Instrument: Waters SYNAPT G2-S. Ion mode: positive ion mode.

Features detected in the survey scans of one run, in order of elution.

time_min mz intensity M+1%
30.34 263.236 3.5e3 29
30.34 281.246 2.4e3 15
30.34 499.353 2.1e3 -
30.37 332.330 3.7e5 23
30.37 198.991 9.9e4 -
30.37 423.239 5.9e4 20
30.37 311.115 4.6e4 11
30.37 180.980 4.5e4 -
30.37 445.221 2.1e4 18
30.37 71.086 2.1e4 -
30.37 240.268 9.1e3 14
30.37 113.132 6.2e3 -
30.37 333.096 4.0e3 -
30.37 57.070 2.6e3 -
30.37 214.216 1.5e3 -
30.37 725.761 1.0e3 -
30.43 486.500 1.0e4 39
30.43 461.193 7.3e3 -
30.43 467.202 5.3e3 -
30.43 388.392 1.9e3 -
30.46 934.636 1.4e3 70
30.46 269.246 1.3e3 -
30.46 298.272 9.9e2 -
30.50 611.346 6.7e3 34
30.50 761.216 3.8e3 -
30.50 280.262 1.5e3 -
30.50 660.484 1.5e3 -
30.50 151.097 1.2e3 -
30.50 353.264 1.1e3 -
30.53 579.319 6.6e4 29
30.53 326.377 3.2e4 -
30.53 300.289 2.6e4 -
30.53 341.092 1.2e4 14
30.53 601.301 5.7e3 -
30.53 323.081 2.2e3 -
30.53 111.117 2.2e3 -
30.53 616.458 2.1e3 -
30.53 264.062 2.0e3 -
30.53 572.432 1.7e3 -
30.53 192.042 1.3e3 -
30.57 363.309 1.2e4 -
30.57 284.294 5.0e3 10
30.57 625.360 1.4e3 -
30.57 195.122 1.3e3 -
30.57 243.116 1.1e3 -
30.60 792.077 1.5e3 -
30.60 133.086 1.1e3 -
30.60 664.455 1.0e3 57
30.66 468.387 3.9e4 -
30.66 429.281 2.4e3 25
30.66 672.406 2.1e3 -
30.66 716.433 1.8e3 -
30.66 489.313 1.5e3 -
30.69 268.263 2.3e5 16
30.69 371.325 8.8e4 21
30.69 512.413 8.2e4 -
30.69 556.438 5.2e4 -
30.69 227.200 2.1e4 14
30.69 644.453 1.9e4 36
30.69 600.428 1.8e4 36
30.69 688.480 1.5e4 29
30.69 556.401 1.4e4 28
30.69 495.350 1.3e4 29
30.69 732.504 8.9e3 39
30.69 451.324 7.0e3 25
30.69 517.331 6.6e3 38
30.69 473.305 6.3e3 23
30.69 776.529 4.4e3 46
30.69 558.444 2.8e3 -
30.69 533.305 1.8e3 -
30.69 345.262 1.8e3 -
30.69 820.558 1.7e3 -
30.69 621.358 1.5e3 -
30.69 665.382 1.3e3 -
30.69 489.281 1.2e3 -
30.72 600.464 1.9e4 -
30.72 539.376 1.2e4 28
30.72 583.401 5.7e3 31
30.72 561.357 5.6e3 27
30.72 605.383 3.1e3 33
30.72 627.425 2.4e3 28
30.72 577.331 2.4e3 -
30.72 649.408 1.8e3 -
30.76 282.278 1.2e4 19
30.76 645.492 1.7e3 -
30.76 265.251 1.7e3 -
30.76 688.517 1.6e3 -
30.79 455.310 2.3e3 -
30.79 762.216 1.7e3 39
30.85 281.247 2.0e3 -
30.85 205.195 1.5e3 -
30.85 149.132 1.1e3 -
30.85 281.049 1.1e3 -
30.88 284.331 7.0e5 20
30.88 614.480 4.6e3 44
30.88 214.216 2.3e3 -
30.88 321.239 1.3e3 -
30.88 519.511 1.1e3 29
30.90 228.232 1.1e4 13
30.90 330.336 3.5e3 -
30.90 265.158 2.8e3 22
30.90 402.408 2.3e3 -
30.90 311.292 1.1e3 -
30.92 227.200 8.2e3 -
30.92 607.350 2.1e3 25
30.92 316.283 1.9e3 -
30.92 237.079 1.1e3 -
30.95 161.096 4.9e3 -
30.95 249.185 2.7e3 -
30.95 133.065 1.2e3 -
30.95 177.090 1.2e3 -
30.98 758.217 1.3e4 73
30.98 353.265 4.5e3 24
30.98 313.272 3.8e3 27
30.98 493.495 1.2e3 -
30.98 283.205 1.1e3 -
30.98 394.347 1.1e3 -
30.98 529.670 1.1e3 -
31.01 251.046 2.6e4 -
31.01 230.248 2.3e3 -
31.01 560.376 1.7e3 -
31.01 604.401 1.6e3 -
31.01 397.544 1.2e3 -
31.07 438.377 4.7e3 -
31.07 315.231 1.8e3 -
31.10 272.258 1.4e4 -
31.10 501.640 5.4e3 17
31.10 482.402 5.4e3 -
31.10 255.232 2.3e3 -
31.10 512.634 1.0e3 -
31.13 678.474 4.4e3 44
31.13 265.252 3.0e3 -
31.13 722.500 2.7e3 35
31.13 331.223 1.7e3 -
31.13 885.362 1.5e3 -
31.13 766.528 1.3e3 47
31.13 183.102 1.0e3 -
31.17 286.310 4.1e4 19
31.17 590.423 1.8e4 30
31.17 634.448 8.9e3 38
31.17 672.522 4.6e3 -
31.17 529.369 2.6e3 -
31.17 279.158 1.4e3 -
31.17 227.127 1.3e3 -
31.17 573.396 1.0e3 -
31.20 163.039 2.4e4 8
31.20 546.397 2.1e4 33
31.20 149.023 1.5e4 7
31.20 502.371 1.3e4 31
31.20 413.264 1.2e4 30
31.20 228.232 7.9e3 -
31.20 429.238 5.3e3 26
31.20 458.345 4.8e3 26
31.20 441.319 4.0e3 32
31.20 485.344 3.8e3 29
31.20 397.293 2.8e3 27
31.20 271.153 2.4e3 -
31.20 502.142 2.3e3 -
31.20 612.179 2.0e3 25
31.20 167.034 1.9e3 -
31.20 391.283 1.8e3 19
31.20 401.318 1.5e3 -
31.20 121.028 1.2e3 -
31.20 135.044 1.1e3 -
31.20 233.078 1.1e3 -
31.20 133.029 1.0e3 -
31.20 540.153 1.0e3 -
31.20 512.627 9.9e2 43
31.24 360.361 1.9e5 23
31.24 402.356 5.4e3 -
31.24 268.299 3.9e3 -
31.24 522.664 2.5e3 56
31.24 371.063 1.8e3 -
31.24 351.269 9.9e2 -
31.29 396.542 9.6e3 -
31.29 301.284 2.0e3 -
31.29 247.242 1.9e3 -
31.29 323.255 1.8e3 -
31.29 540.445 1.7e3 -
31.29 321.314 1.2e3 -
31.29 486.502 1.2e3 -
31.33 338.341 1.2e4 24
31.33 435.366 2.7e3 -
31.33 360.323 1.9e3 32
31.33 496.418 1.7e3 -
31.33 327.252 1.6e3 -
31.33 525.638 1.3e3 -
31.33 479.515 9.8e2 40
31.36 282.278 1.0e4 23
31.36 514.648 8.1e3 44
31.39 530.366 2.6e3 -
31.39 397.043 2.5e3 44
31.39 611.181 2.5e3 -
31.39 685.200 2.4e3 -
31.39 574.392 1.7e3 45
31.39 516.156 1.7e3 -
31.39 383.329 1.5e3 -
31.39 393.296 1.3e3 31
31.39 136.062 1.2e3 -
31.39 525.633 1.1e3 74
31.39 687.200 1.1e3 31
31.42 486.338 2.2e3 -
31.42 247.205 1.7e3 -
31.42 540.423 1.7e3 -
31.42 633.328 1.2e3 -
31.42 614.480 1.2e3 -
31.42 263.237 1.1e3 -
31.46 464.356 5.4e4 25
31.46 171.138 3.1e4 8
31.46 611.346 1.4e4 32
31.46 324.325 1.3e4 21
31.46 427.388 1.2e4 28
31.46 347.315 1.1e4 -
31.46 485.286 4.1e3 -
31.46 151.097 3.3e3 -
31.46 369.350 1.9e3 -
31.46 471.233 1.8e3 -
31.46 570.454 1.7e3 -
31.46 815.696 1.4e3 57
31.46 254.247 1.3e3 -
31.46 89.060 1.2e3 -
31.46 467.368 9.8e2 -
31.51 637.302 6.0e4 36
31.51 654.328 1.3e4 -
31.51 384.419 2.6e3 -
31.51 540.158 1.8e3 -
31.51 595.317 1.8e3 -
31.51 355.068 1.8e3 34
31.55 458.470 5.1e4 31
31.55 391.340 3.5e4 21
31.55 408.366 8.6e3 -
31.55 413.321 7.9e3 -
31.55 429.295 4.2e3 -
31.55 684.199 4.0e3 -
31.55 610.180 3.8e3 -
31.55 195.122 1.8e3 -
31.55 325.232 1.3e3 -
31.55 471.285 1.2e3 23
31.58 514.532 3.1e4 42
31.58 328.320 9.5e3 22
31.58 441.295 5.8e3 32
31.58 513.370 1.8e3 -
31.58 455.312 1.8e3 -
31.58 285.242 1.3e3 -
31.58 237.221 1.2e3 -
31.61 161.060 3.1e4 -
31.61 452.392 1.4e4 25
31.61 435.366 1.3e4 -
31.61 133.065 8.3e3 -
31.61 625.361 6.1e3 35
31.61 440.480 2.4e3 -
31.61 792.075 1.8e3 24
31.65 526.427 2.4e3 -
31.65 686.197 2.0e3 -
31.65 368.313 1.8e3 -
31.65 482.403 1.5e3 35
31.65 421.351 1.3e3 -
31.65 85.101 1.3e3 -
31.65 377.324 1.1e3 -
31.65 381.295 1.1e3 -
31.65 192.042 1.0e3 -
31.68 593.335 6.5e4 28
31.68 496.418 9.3e3 -
31.68 341.091 8.3e3 15
31.68 615.315 4.8e3 33
31.68 539.655 3.6e3 27
31.68 264.062 1.8e3 -
31.68 419.313 1.8e3 -
31.68 442.300 1.6e3 -
31.68 323.081 1.6e3 -
31.68 275.163 1.1e3 -
31.74 556.439 1.1e4 30
31.74 527.655 5.1e3 44
31.74 600.465 3.5e3 -
31.74 185.116 1.8e3 -
31.74 682.503 1.4e3 47
31.74 638.479 1.2e3 30
31.74 529.672 1.1e3 35
31.74 611.185 1.0e3 -
31.77 269.099 2.4e4 19
31.77 512.413 1.4e4 -
31.77 468.387 7.7e3 -
31.77 540.443 3.9e3 -
31.77 451.361 3.4e3 -
31.77 242.211 3.1e3 20
31.77 297.240 1.5e3 -
31.77 385.234 1.0e3 -
31.80 363.309 5.3e3 20
31.80 407.335 5.0e3 -
31.80 424.360 2.1e3 -
31.80 584.469 1.8e3 24
31.80 319.283 1.4e3 -
31.80 726.531 1.4e3 -
31.80 341.265 1.1e3 -
31.80 151.096 1.1e3 -
31.80 770.555 1.0e3 47
31.84 457.269 3.2e3 -
31.84 309.278 1.2e3 -
31.85 303.229 9.9e2 -
31.87 242.247 1.0e3 -
31.89 628.494 9.9e2 29
31.90 296.294 2.4e4 20
31.90 399.356 1.4e4 26
31.90 726.532 9.8e2 -
31.95 421.340 1.1e3 17
31.96 214.917 1.9e3 -
31.99 198.940 1.4e3 -
32.02 84.960 2.8e3 -
32.03 501.641 1.3e3 -
32.05 527.657 1.2e3 27
32.07 105.963 1.2e3 -
32.19 118.086 1.5e3 -
34.06 118.086 1.2e3 -
35.24 118.086 1.1e3 -
36.52 118.086 1.1e3 -
39.09 118.086 1.2e3 -
